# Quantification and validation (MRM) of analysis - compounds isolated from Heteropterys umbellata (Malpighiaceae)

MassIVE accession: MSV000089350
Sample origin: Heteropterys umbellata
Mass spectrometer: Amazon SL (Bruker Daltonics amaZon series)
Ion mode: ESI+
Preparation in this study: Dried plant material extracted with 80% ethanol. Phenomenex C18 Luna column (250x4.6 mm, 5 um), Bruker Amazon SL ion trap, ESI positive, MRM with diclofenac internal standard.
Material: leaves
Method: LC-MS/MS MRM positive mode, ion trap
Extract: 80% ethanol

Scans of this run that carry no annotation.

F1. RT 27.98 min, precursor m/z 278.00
strong (>30%): 276.18 278.04

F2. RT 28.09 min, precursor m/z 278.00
strong (>30%): 276.17 278.19
medium (5-30%): 278.35
weak (<5%): 275.90

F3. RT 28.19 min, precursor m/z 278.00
strong (>30%): 276.15 278.17
medium (5-30%): 278.34

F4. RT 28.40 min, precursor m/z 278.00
strong (>30%): 276.11 278.09
medium (5-30%): 258.99 278.20

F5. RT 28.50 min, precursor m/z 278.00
strong (>30%): 276.07 278.12
medium (5-30%): 258.99

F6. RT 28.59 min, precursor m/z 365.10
strong (>30%): 365.15
medium (5-30%): 363.14

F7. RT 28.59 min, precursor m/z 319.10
strong (>30%): 317.04 319.12 319.35

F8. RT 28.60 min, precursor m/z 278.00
strong (>30%): 278.18
medium (5-30%): 276.03 276.27

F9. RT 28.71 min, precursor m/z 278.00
strong (>30%): 277.95
medium (5-30%): 278.24
weak (<5%): 276.10 276.28

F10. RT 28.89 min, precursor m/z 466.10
strong (>30%): 465.26 466.21
medium (5-30%): 465.76

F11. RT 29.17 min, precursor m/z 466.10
strong (>30%): 465.22 466.31
medium (5-30%): 466.02

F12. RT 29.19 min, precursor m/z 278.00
strong (>30%): 277.99
weak (<5%): 276.15

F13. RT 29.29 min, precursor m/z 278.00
strong (>30%): 278.02
medium (5-30%): 276.14

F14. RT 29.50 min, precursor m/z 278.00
strong (>30%): 277.97 278.23
medium (5-30%): 275.37 275.88 276.16

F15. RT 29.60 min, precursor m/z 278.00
strong (>30%): 278.12
medium (5-30%): 275.37 275.96 276.22 278.33

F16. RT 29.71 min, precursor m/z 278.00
strong (>30%): 276.20 278.08 278.31

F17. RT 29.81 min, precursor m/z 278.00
strong (>30%): 276.18 278.05
medium (5-30%): 278.32

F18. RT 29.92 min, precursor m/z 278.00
strong (>30%): 276.10 278.08
medium (5-30%): 278.36

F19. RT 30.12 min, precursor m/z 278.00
strong (>30%): 276.04 278.07
medium (5-30%): 275.75

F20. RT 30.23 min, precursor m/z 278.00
strong (>30%): 278.00
medium (5-30%): 275.75 276.02 278.12

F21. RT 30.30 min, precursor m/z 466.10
strong (>30%): 464.25
medium (5-30%): 466.24

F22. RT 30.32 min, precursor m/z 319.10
strong (>30%): 319.10
medium (5-30%): 317.14 317.26 319.32

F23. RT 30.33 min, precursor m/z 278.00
strong (>30%): 277.99 278.24
medium (5-30%): 275.85 276.21 276.49

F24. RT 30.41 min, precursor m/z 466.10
strong (>30%): 464.25
medium (5-30%): 466.24

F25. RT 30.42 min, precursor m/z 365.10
strong (>30%): 363.21 365.15
weak (<5%): 365.35

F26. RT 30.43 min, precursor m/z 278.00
strong (>30%): 275.69 276.20 276.49 278.21
medium (5-30%): 275.88

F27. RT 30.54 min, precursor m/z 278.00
strong (>30%): 275.68 276.08 278.23
medium (5-30%): 276.31

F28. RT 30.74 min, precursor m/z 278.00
strong (>30%): 276.17 278.08
medium (5-30%): 278.30

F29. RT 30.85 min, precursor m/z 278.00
strong (>30%): 276.16 278.04 278.30

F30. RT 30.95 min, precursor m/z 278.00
strong (>30%): 278.13 278.33
medium (5-30%): 276.12

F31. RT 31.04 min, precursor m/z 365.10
strong (>30%): 365.23
medium (5-30%): 363.13

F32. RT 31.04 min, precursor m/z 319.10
strong (>30%): 317.29 319.08 319.34

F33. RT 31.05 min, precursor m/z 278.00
strong (>30%): 278.15
medium (5-30%): 276.12

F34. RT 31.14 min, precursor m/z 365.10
strong (>30%): 365.18
medium (5-30%): 363.07

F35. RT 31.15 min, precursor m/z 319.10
strong (>30%): 317.31 319.27
medium (5-30%): 317.57

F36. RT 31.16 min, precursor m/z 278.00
strong (>30%): 278.00 278.22
medium (5-30%): 276.12

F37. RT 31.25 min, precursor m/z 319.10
strong (>30%): 317.13 317.55 319.27

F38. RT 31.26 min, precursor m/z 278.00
strong (>30%): 276.15 278.12

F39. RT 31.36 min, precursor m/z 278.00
strong (>30%): 276.14 278.13
medium (5-30%): 278.34
weak (<5%): 273.78

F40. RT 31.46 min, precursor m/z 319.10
strong (>30%): 317.18 319.15
medium (5-30%): 319.32

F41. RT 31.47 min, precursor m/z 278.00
strong (>30%): 276.04 277.95 278.24
medium (5-30%): 273.78

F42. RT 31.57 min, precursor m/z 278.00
strong (>30%): 276.05 278.13
medium (5-30%): 278.27
weak (<5%): 276.29

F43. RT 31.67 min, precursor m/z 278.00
strong (>30%): 276.06 278.12
weak (<5%): 276.29

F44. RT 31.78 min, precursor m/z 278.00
strong (>30%): 278.16
medium (5-30%): 276.07

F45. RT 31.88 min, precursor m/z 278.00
strong (>30%): 278.24
weak (<5%): 276.08

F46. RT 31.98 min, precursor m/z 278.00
strong (>30%): 278.21
medium (5-30%): 276.03

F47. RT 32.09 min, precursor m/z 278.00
strong (>30%): 278.19
medium (5-30%): 276.18 277.79

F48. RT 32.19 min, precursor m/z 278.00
strong (>30%): 278.15
medium (5-30%): 276.20

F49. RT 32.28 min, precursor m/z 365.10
strong (>30%): 363.20 365.17
medium (5-30%): 365.35

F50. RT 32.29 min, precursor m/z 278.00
strong (>30%): 276.11 278.01
medium (5-30%): 278.18

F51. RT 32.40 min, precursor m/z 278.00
strong (>30%): 276.12
medium (5-30%): 278.04 278.31

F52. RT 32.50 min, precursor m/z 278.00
strong (>30%): 276.16 278.04
weak (<5%): 278.34

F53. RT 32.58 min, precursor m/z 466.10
strong (>30%): 466.15
medium (5-30%): 464.21

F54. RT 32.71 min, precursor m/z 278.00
strong (>30%): 276.15 278.14 278.39

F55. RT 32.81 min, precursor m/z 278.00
strong (>30%): 276.15 278.05 278.31

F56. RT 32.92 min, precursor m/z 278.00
strong (>30%): 276.08 278.13
medium (5-30%): 278.33

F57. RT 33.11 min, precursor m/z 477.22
strong (>30%): 197.07 211.05 255.14 269.12 271.08 329.16 403.23 459.24
medium (5-30%): 137.11 151.25 181.06 197.94 253.18 328.14 413.12 420.19 441.28 442.09

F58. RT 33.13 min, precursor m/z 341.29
strong (>30%): 209.00 305.18 322.29 323.18 341.06
medium (5-30%): 113.31 123.19 137.15 165.20 203.32 230.82 253.00 254.07 267.07 288.07 295.12 325.16 332.20

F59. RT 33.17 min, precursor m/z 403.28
strong (>30%): 196.94 239.07 255.08 267.95
medium (5-30%): 122.44 195.07 197.37 210.82 255.46 271.06
weak (<5%): 268.41

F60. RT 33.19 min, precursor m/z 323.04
strong (>30%): 101.45 117.19 211.07 259.19 263.57 269.19 287.20 305.10
medium (5-30%): 305.52
weak (<5%): 117.61 259.62 264.03 287.66

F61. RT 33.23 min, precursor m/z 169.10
strong (>30%): 109.36 151.09
medium (5-30%): 108.44 109.76 110.36 123.27 127.24 141.18
weak (<5%): 95.42 111.35 112.32 123.66 124.18 126.43 141.57 149.93 151.52

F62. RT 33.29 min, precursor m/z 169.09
strong (>30%): 109.37
medium (5-30%): 109.80 111.25 123.29 141.17 149.92 151.06 152.13
weak (<5%): 81.79 108.72 110.32 122.12 123.70 125.19 127.14 141.58 151.47 169.16

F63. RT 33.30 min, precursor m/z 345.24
strong (>30%): 271.05 327.22 345.19
medium (5-30%): 123.16 137.23 139.08 158.07 169.10 179.07 197.19 239.19 271.49 285.08 293.07 309.07 311.20 326.16 345.53

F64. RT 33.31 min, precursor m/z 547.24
strong (>30%): 197.07 209.05 254.99 271.09 288.32 295.07 299.07 313.13 322.28 325.11 327.20 341.15 343.43 378.57 473.19 528.32 529.21
medium (5-30%): 246.82

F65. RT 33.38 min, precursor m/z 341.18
strong (>30%): 123.31 182.95 208.95 224.07
medium (5-30%): 183.39 209.39 282.05
weak (<5%): 123.71 180.91 224.53

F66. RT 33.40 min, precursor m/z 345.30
strong (>30%): 255.07 271.04 327.24 345.14
medium (5-30%): 137.22 152.07 167.32 179.94 197.07 210.20 212.07 239.07 247.19 256.07 271.47 309.15 311.11 345.49

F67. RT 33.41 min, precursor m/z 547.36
strong (>30%): 179.09 181.07 255.03 267.11 267.96 293.13 305.10 325.27 327.07 341.17 347.10 357.23 387.11 399.14 459.24 473.18 513.98 528.28

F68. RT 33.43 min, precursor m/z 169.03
strong (>30%): 109.34
medium (5-30%): 109.73 110.29 123.31 141.25 151.13
weak (<5%): 67.94 81.94 85.56 111.48 123.70 124.29 127.18 149.32 169.07

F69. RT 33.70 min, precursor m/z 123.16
strong (>30%): 123.31
weak (<5%): 122.32

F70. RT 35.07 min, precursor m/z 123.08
strong (>30%): 123.30
weak (<5%): 96.07

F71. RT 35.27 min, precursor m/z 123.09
strong (>30%): 123.31
weak (<5%): 94.95 95.49 95.94

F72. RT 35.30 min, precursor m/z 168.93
strong (>30%): 109.37 123.33 141.21
medium (5-30%): 109.87 110.55 111.32 149.66 150.17 151.18 151.54 152.06
weak (<5%): 99.32 121.32 123.62 123.82 127.45 141.68 169.00

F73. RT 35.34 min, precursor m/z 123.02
strong (>30%): 123.25
weak (<5%): 95.55 96.13
